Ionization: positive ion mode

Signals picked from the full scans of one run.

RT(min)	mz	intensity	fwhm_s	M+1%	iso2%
7.17	171.102	1.2e1	4	-	-
7.18	169.977	1.8e1	10	-	-
7.18	156.971	1.3e1	3	-	-
7.18	143.960	1.3e1	4	-	-
7.18	675.243	1.1e1	8	-	-
7.19	111.518	1.0e1	6	-	-
7.19	194.579	9.1e0	4	-	-
7.20	497.147	2.3e1	4	-	-
7.20	158.000	1.4e1	4	-	-
7.21	115.968	1.7e1	5	-	-
7.24	100.511	1.5e1	14	-	-
7.24	139.987	1.4e1	3	-	-
7.24	131.960	5.2e0	4	-	-
7.25	661.296	8.1e0	5	-	-
7.25	617.291	4.1e0	3	-	-
7.26	178.983	3.0e0	2	-	-
7.26	383.165	3.0e0	4	-	-
7.26	129.948	4.1e0	6	-	-
7.27	528.160	2.6e1	5	-	-
7.27	110.522	4.1e0	2	-	-
7.28	130.008	1.2e1	4	-	-
7.28	187.963	7.1e0	4	-	-
7.29	159.966	1.7e1	3	-	-
7.29	127.969	5.1e0	5	-	-
7.30	241.888	1.4e1	4	-	-
7.30	102.014	7.1e0	9	-	-
7.30	153.996	4.5e0	3	-	-
7.30	193.922	3.0e0	4	-	-
7.31	102.029	5.2e0	5	-	-
7.31	149.954	8.1e0	5	-	-
7.31	148.971	4.8e0	5	-	-
7.32	236.943	1.0e1	6	-	-
7.33	117.936	7.9e0	6	-	-
7.33	907.862	3.0e0	2	-	-
7.34	141.000	1.0e1	7	-	-
7.36	433.134	4.3e0	4	-	-
7.37	111.982	2.0e1	3	-	-
7.37	169.982	1.3e1	5	-	-
7.37	1422.459	2.0e0	5	-	-
7.37	113.011	7.1e0	8	-	-
7.37	100.014	5.1e0	7	-	-
7.37	491.113	3.0e0	4	-	-
7.38	154.987	1.5e1	6	-	-
7.40	158.003	1.9e1	9	-	-
7.40	112.516	9.1e0	8	-	-
7.40	146.977	6.1e0	4	-	-
7.41	100.508	2.1e1	18	-	-
7.41	159.966	1.9e1	5	-	-
7.41	138.980	8.4e0	3	-	-
7.41	199.990	7.1e0	3	-	-
7.41	102.506	5.1e0	6	-	-
7.42	101.007	3.0e0	4	-	-
7.42	182.984	1.6e1	4	-	-
7.43	241.882	1.5e1	3	-	-
7.43	100.016	7.1e0	5	-	-
7.43	171.153	5.1e0	5	-	-
7.43	165.979	4.1e0	4	-	-
7.44	184.983	1.5e1	4	-	-
7.44	111.519	1.3e1	10	-	-
7.44	117.965	1.1e1	3	-	-
7.45	236.932	1.2e1	5	-	-
7.45	114.972	1.1e1	11	-	-
7.45	102.026	9.0e0	5	-	-
7.45	449.257	6.4e0	7	-	-
7.47	112.956	1.6e1	4	-	-
7.47	258.892	1.5e1	4	-	-
7.48	147.117	2.4e1	8	-	-
7.48	139.988	1.5e1	8	-	-
7.48	123.114	6.3e0	7	-	-
7.48	363.780	4.1e0	4	-	-
7.49	158.003	2.3e1	8	-	-
7.49	211.135	1.3e1	4	-	-
7.49	142.984	6.1e0	3	-	-
7.49	146.987	5.1e0	4	-	-
7.50	115.967	2.1e1	7	-	-
7.51	182.985	1.4e1	4	-	-
7.53	111.520	1.2e1	6	-	-
7.53	143.040	7.1e0	2	-	-
7.53	126.954	6.1e0	6	-	-
7.53	140.988	1.4e1	3	-	-
7.54	685.448	1.9e1	5	-	-
7.54	425.183	1.3e1	6	-	-
7.54	125.093	5.1e0	2	-	-
7.55	149.952	5.2e0	4	-	-
7.55	116.976	3.0e0	6	-	-
7.56	354.242	3.4e1	5	-	-
7.57	177.132	3.1e1	3	-	-
7.57	507.364	2.9e1	5	-	-
7.57	426.176	1.8e1	6	-	-
7.57	251.075	1.4e1	5	-	-
7.58	362.292	3.3e1	6	-	-
7.58	612.296	3.0e1	5	-	-
7.58	117.936	9.0e0	9	-	-
7.58	112.519	7.1e0	8	-	-
7.58	102.128	4.1e0	6	-	-
7.58	125.975	3.0e0	3	-	-
7.59	110.020	2.5e1	6	-	-
7.59	139.991	2.3e1	3	-	-
7.59	112.955	1.6e1	4	-	-
7.59	156.965	1.4e1	4	-	-
7.60	238.070	6.1e0	4	-	-
7.60	351.131	4.1e0	6	-	-
7.61	141.960	3.7e1	10	-	-
7.61	115.965	1.6e1	8	-	-
7.61	112.519	7.1e0	8	-	-
7.62	716.409	2.1e1	4	-	-
7.63	717.401	1.5e1	4	-	-
7.63	308.090	9.1e0	3	-	-
7.64	387.166	3.0e1	3	-	-
7.64	601.317	2.9e1	4	-	-
7.64	133.100	1.9e1	9	-	-
7.64	107.086	1.1e1	4	-	-
7.64	109.103	9.2e0	5	-	-
7.65	309.103	2.1e1	3	-	-
7.66	137.134	1.6e1	3	-	-
7.66	453.254	1.3e1	4	-	-
7.67	137.093	5.1e0	5	-	-
7.68	581.159	7.1e0	5	-	-
7.69	171.992	1.3e1	6	-	-
7.69	140.993	6.8e0	8	-	-
7.70	113.017	9.1e0	4	-	-
7.72	101.007	3.0e0	3	-	-
7.73	119.085	1.0e1	5	-	-
7.73	131.967	8.1e0	4	-	-
7.73	110.518	8.1e0	5	-	-
7.73	303.884	6.1e0	3	-	-
7.74	154.987	1.7e1	5	-	-
7.74	100.507	1.6e1	13	-	-
7.74	100.013	7.1e0	2	-	-
7.74	176.973	6.1e0	4	-	-
7.74	238.148	4.1e0	3	-	-
7.74	116.972	3.0e0	5	-	-
7.75	101.505	4.1e0	4	-	-
7.75	159.971	1.7e1	5	-	-
7.77	270.064	5.1e0	4	-	-
7.77	151.950	3.0e0	5	-	-
7.78	258.881	9.7e0	5	-	-
7.80	171.994	1.6e1	6	-	-
7.80	143.964	1.4e1	4	-	-
7.80	303.886	1.0e1	3	-	-
7.80	113.016	8.1e0	7	-	-
7.81	111.519	1.6e1	4	-	-
7.81	182.987	1.6e1	4	-	-
7.81	115.967	2.3e1	11	-	-
7.83	139.992	2.1e1	6	-	-
7.83	100.509	2.0e1	6	-	-
7.83	171.990	1.7e1	7	-	-
7.83	147.970	9.1e0	4	-	-
7.84	114.970	1.2e1	9	-	-
7.84	128.033	3.0e0	3	-	-
7.85	159.969	1.7e1	8	-	-
7.85	169.982	1.5e1	6	-	-
7.85	110.972	4.1e0	7	-	-
7.86	139.987	2.3e1	6	-	-
7.86	101.008	5.1e0	4	-	-
7.86	603.351	7.1e0	4	-	-
7.86	110.520	7.1e0	3	-	-
7.88	170.977	4.1e0	3	-	-
7.89	679.269	2.1e1	3	-	-
7.89	391.275	4.1e0	4	-	-
7.90	531.303	3.1e1	4	-	-
7.90	568.319	3.0e1	4	-	-
7.90	311.126	7.9e0	4	-	-
7.90	139.021	6.1e0	5	-	-
7.90	109.026	2.0e0	4	-	-
7.91	283.243	2.4e1	5	-	-
7.91	636.225	2.1e1	7	-	-
7.91	302.259	1.3e1	4	-	-
7.91	147.974	5.2e0	5	-	-
7.92	174.969	4.1e0	5	-	-
7.92	755.181	5.1e0	2	-	-
7.92	208.939	5.1e0	5	-	-
7.93	111.980	2.3e1	11	-	-
7.93	257.228	2.0e1	3	-	-
7.93	102.513	3.0e0	5	-	-
7.93	109.520	3.0e0	6	-	-
7.94	110.019	2.7e1	20	-	-
7.94	144.983	8.5e0	5	-	-
7.94	513.275	8.1e0	5	-	-
7.95	143.960	1.4e1	9	-	-
7.95	140.991	7.1e0	4	-	-
7.96	115.966	1.8e1	5	-	-
7.96	130.005	1.1e1	9	-	-
7.96	117.936	7.9e0	5	-	-
7.96	131.972	5.1e0	9	-	-
7.96	538.207	2.0e0	4	-	-
7.97	110.516	8.1e0	8	-	-
7.97	685.234	5.1e0	4	-	-
7.98	137.960	4.1e0	5	-	-
7.99	159.966	1.7e1	6	-	-
8.00	158.000	2.1e1	5	-	-
8.00	569.329	1.0e1	4	-	-
8.01	117.960	1.4e1	5	-	-
8.03	112.518	1.1e1	6	-	-
8.03	102.012	6.1e0	9	-	-
8.03	301.255	2.6e1	5	-	-
8.03	156.968	1.7e1	9	-	-
8.03	102.123	4.1e0	5	-	-
8.04	302.266	4.1e0	4	-	-
8.04	101.005	2.0e0	5	-	-
8.05	236.943	7.1e0	6	-	-
8.05	100.010	7.1e0	7	-	-
8.06	242.883	5.1e0	5	-	-
8.07	169.977	1.7e1	9	-	-
8.07	114.015	3.0e0	5	-	-
8.08	153.982	6.1e0	6	-	-
8.08	110.018	2.9e1	14	-	-
8.08	149.026	8.6e0	6	-	-
8.10	115.964	1.8e1	7	-	-
8.10	102.095	3.0e0	3	-	-
8.12	117.933	8.1e0	5	-	-
8.12	131.977	6.1e0	5	-	-
8.12	165.983	5.1e0	5	-	-
8.12	569.150	4.1e0	6	-	-
8.13	113.016	8.1e0	12	-	-
8.13	110.516	6.1e0	4	-	-
8.13	129.954	5.1e0	3	-	-
8.13	101.013	2.0e0	5	-	-
8.14	159.965	1.7e1	3	-	-
8.14	111.520	1.4e1	19	-	-
8.14	270.886	3.0e0	4	-	-
8.14	279.158	4.4e0	5	-	-
8.15	182.975	2.3e1	4	-	-
8.15	171.992	1.3e1	4	-	-
8.15	171.144	5.2e0	4	-	-
8.16	126.959	5.2e0	5	-	-
8.16	147.966	3.2e0	4	-	-
8.17	111.983	2.9e1	24	-	-
8.18	130.007	1.1e1	8	-	-
8.18	149.959	8.1e0	7	-	-
8.19	147.954	3.0e0	5	-	-
8.21	101.969	4.1e0	5	-	-
8.21	410.791	3.0e0	3	-	-
8.22	158.002	1.9e1	18	-	-
8.23	449.258	4.1e0	4	-	-
8.24	116.978	3.0e0	7	-	-
8.25	485.307	5.1e0	3	-	-
8.26	199.985	7.4e0	5	-	-
8.27	127.970	5.5e0	5	-	-
8.28	115.965	1.9e1	12	-	-
8.29	145.930	1.5e1	4	-	-
8.30	111.522	1.3e1	8	-	-
8.30	114.973	1.2e1	4	-	-
8.30	124.955	5.4e0	2	-	-
8.31	360.824	5.1e0	3	-	-
8.31	204.962	5.1e0	6	-	-
8.32	116.978	5.1e0	2	-	-
8.32	101.510	3.0e0	10	-	-
8.32	111.889	3.0e0	4	-	-
8.33	253.897	4.1e0	5	-	-
8.34	158.004	1.9e1	9	-	-
8.34	110.520	6.1e0	4	-	-
8.35	130.006	1.4e1	6	-	-
8.35	125.960	8.0e0	2	-	-
8.35	110.514	6.1e0	5	-	-
8.36	140.950	7.1e0	6	-	-
8.37	147.970	5.1e0	6	-	-
8.37	236.178	3.0e0	4	-	-
8.38	165.992	6.1e0	5	-	-
8.38	468.263	4.1e0	3	-	-
8.41	169.974	1.3e1	7	-	-
8.41	130.011	9.1e0	9	-	-
8.41	211.158	4.1e0	4	-	-
8.41	391.788	2.0e0	7	-	-
8.42	169.980	2.6e1	6	-	-
8.42	184.987	2.4e1	6	-	-
8.42	156.966	1.5e1	9	-	-
8.42	114.975	1.0e1	3	-	-
8.42	153.967	9.1e0	4	-	-
8.43	112.521	8.7e0	3	-	-
8.43	100.008	4.1e0	4	-	-
8.44	115.968	1.6e1	7	-	-
8.44	140.998	8.1e0	3	-	-
8.44	102.504	3.0e0	5	-	-
8.46	159.967	1.7e1	6	-	-
8.46	100.008	4.1e0	4	-	-
8.46	112.955	1.1e1	6	-	-
8.46	110.517	7.1e0	5	-	-
8.46	113.062	5.1e0	5	-	-
8.47	139.994	1.9e1	5	-	-
8.47	101.066	4.1e0	4	-	-
8.47	639.144	3.0e0	5	-	-
8.47	114.017	3.0e0	5	-	-
8.48	157.999	1.5e1	5	-	-
8.49	111.518	2.1e1	10	-	-
8.49	100.011	9.1e0	13	-	-
8.49	153.010	6.1e0	5	-	-
8.49	155.967	5.6e0	4	-	-
8.52	100.508	1.9e1	8	-	-
8.52	130.003	9.0e0	7	-	-
8.52	636.215	5.1e0	3	-	-
8.52	129.957	4.1e0	5	-	-
8.52	154.990	1.8e1	5	-	-
8.52	391.279	4.1e0	5	-	-
8.52	102.010	4.1e0	3	-	-
8.54	115.966	2.1e1	8	-	-
8.54	171.998	1.6e1	2	-	-
8.54	117.938	8.1e0	6	-	-
8.54	113.016	7.2e0	4	-	-
8.55	184.993	1.4e1	5	-	-
8.55	149.948	8.1e0	4	-	-
8.55	242.881	7.1e0	6	-	-
8.57	477.732	2.0e0	6	-	-
8.57	156.968	1.5e1	4	-	-
8.57	260.899	4.1e0	4	-	-
8.57	450.282	3.0e0	5	-	-
8.60	100.508	2.3e1	8	-	-
8.60	158.005	2.0e1	9	-	-
8.60	102.025	1.1e1	4	-	-
8.61	110.018	3.3e1	51	-	-
8.61	126.964	8.1e0	5	-	-
8.62	111.521	1.7e1	8	-	-
8.62	184.988	1.5e1	3	-	-
8.62	102.125	5.1e0	5	-	-
8.63	130.008	1.3e1	4	-	-
8.63	101.512	4.2e0	6	-	-
8.63	112.516	1.0e1	4	-	-
8.63	114.077	9.1e0	5	-	-
8.63	337.268	6.1e0	6	-	-
8.64	236.932	9.1e0	4	-	-
8.64	146.973	3.0e0	5	-	-
8.65	113.013	8.1e0	5	-	-
8.66	102.132	6.1e0	5	-	-
8.67	142.967	7.1e0	5	-	-
8.68	159.958	1.6e1	7	-	-
8.68	173.001	2.0e0	4	-	-
8.69	143.956	1.3e1	4	-	-
8.69	339.284	3.0e0	4	-	-
8.69	140.476	2.0e0	3	-	-
8.70	240.889	3.0e0	3	-	-
8.70	163.990	3.0e0	4	-	-
8.72	102.123	3.0e0	4	-	-
8.74	111.982	2.5e1	19	-	-
8.74	111.521	1.5e1	5	-	-
8.75	139.988	2.6e1	18	-	-
8.75	112.959	1.5e1	6	-	-
8.75	114.973	1.2e1	5	-	-
8.76	158.005	2.0e1	4	-	-
8.76	143.960	1.7e1	3	-	-
8.76	337.272	6.1e0	5	-	-
8.76	195.912	5.1e0	3	-	-
8.77	144.989	4.1e0	3	-	-
8.78	182.983	2.2e1	2	-	-
8.78	184.988	1.7e1	4	-	-
8.79	199.992	7.1e0	5	-	-
8.79	242.888	6.1e0	2	-	-
8.79	140.968	5.1e0	3	-	-
8.79	158.001	1.4e1	3	-	-
8.80	275.211	2.8e1	7	-	-
8.81	149.959	7.1e0	9	-	-
8.81	204.969	5.1e0	6	-	-
8.83	143.042	6.1e0	2	-	-
8.84	109.016	3.0e0	8	-	-
8.84	321.887	3.0e0	3	-	-
8.85	110.020	2.5e1	4	-	-
8.85	113.021	1.0e1	3	-	-
8.85	114.967	9.1e0	3	-	-
8.85	199.980	7.1e0	4	-	-
8.85	154.995	1.8e1	5	-	-
8.85	243.881	5.1e0	2	-	-
8.87	125.985	4.1e0	3	-	-
8.88	143.961	2.0e1	12	-	-
8.88	171.992	1.8e1	24	-	-
8.88	145.929	1.3e1	3	-	-
8.88	140.992	8.8e0	5	-	-
8.88	100.015	8.1e0	3	-	-
8.88	102.032	5.1e0	3	-	-
8.89	153.983	9.1e0	6	-	-
8.89	112.085	4.1e0	4	-	-
8.89	109.519	3.0e0	5	-	-
8.89	213.897	3.0e0	5	-	-
8.90	184.989	1.6e1	5	-	-
8.90	110.519	6.1e0	4	-	-
8.91	130.010	1.2e1	8	-	-
8.91	427.112	2.0e0	4	-	-
8.92	111.980	2.3e1	8	-	-
8.92	115.965	2.0e1	18	-	-
8.92	111.518	1.7e1	7	-	-
8.92	199.985	1.0e1	5	-	-
8.93	140.962	7.1e0	4	-	-
8.93	101.009	5.1e0	3	-	-
8.94	178.993	3.0e0	5	-	-
8.95	112.520	1.0e1	11	-	-
8.96	169.975	1.6e1	3	-	-
8.96	111.522	1.6e1	6	-	-
8.96	102.038	5.1e0	4	-	-
8.96	321.898	3.0e0	4	-	-
8.97	158.004	1.8e1	7	-	-
8.97	149.951	7.1e0	4	-	-
8.97	102.508	3.0e0	6	-	-
8.97	131.934	3.0e0	3	-	-
8.99	101.072	7.0e0	8	-	-
9.01	129.053	9.1e0	4	-	-
9.01	121.065	3.8e1	10	-	-
9.01	405.210	2.6e1	3	-	-
9.01	111.983	2.2e1	8	-	-
9.01	488.254	2.0e1	4	44	-
9.01	489.106	1.4e1	3	-	-
9.01	113.016	1.1e1	2	-	-
9.01	138.978	4.1e0	4	-	-
